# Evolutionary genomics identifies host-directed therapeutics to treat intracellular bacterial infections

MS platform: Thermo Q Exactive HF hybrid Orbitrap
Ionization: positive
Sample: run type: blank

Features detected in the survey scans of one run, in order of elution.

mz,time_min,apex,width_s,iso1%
823.5179,5.47,7.9e4,4,40
740.5566,5.48,2.2e5,5,46
570.5461,5.48,2.0e5,6,-
710.5607,5.49,2.5e5,4,-
624.5928,5.49,1.5e5,5,45
750.5596,5.49,1.4e5,10,-
747.5137,5.50,1.4e5,5,30
413.2667,5.51,2.2e5,22,-
569.5620,5.51,1.7e5,4,-
555.5466,5.51,1.7e5,4,33
301.7908,5.51,1.2e5,2,-
378.3002,5.51,8.0e4,22,-
746.5100,5.51,3.0e5,4,-
468.4415,5.51,2.4e5,4,34
768.4920,5.51,1.9e5,4,46
309.1308,5.51,9.6e4,20,-
573.5915,5.52,1.0e5,4,41
731.6067,5.52,9.1e4,5,65
1192.8028,5.53,9.0e4,7,91
440.4463,5.54,1.8e5,5,28
756.5524,5.56,3.2e5,4,42
1208.8344,5.56,1.1e5,3,78
606.5673,5.56,7.9e4,7,41
1235.8449,5.57,3.7e5,4,102
1278.9127,5.57,2.4e5,3,92
750.5483,5.57,1.8e5,3,47
1264.8961,5.57,1.8e5,3,82
329.2467,5.57,1.5e5,18,-
1222.8487,5.58,5.0e5,4,74
1221.8298,5.58,1.1e5,2,-
354.1606,5.58,8.7e4,21,-
1250.8807,5.58,8.2e4,4,78
650.6060,5.58,7.8e4,9,-
746.3476,5.59,9.4e4,3,-
769.4229,5.59,9.3e4,3,-
513.3712,5.60,1.2e5,3,-
497.3965,5.60,1.0e5,4,-
520.3331,5.60,8.6e4,37,-
301.7936,5.61,2.4e5,5,-
762.3432,5.61,1.0e5,3,-
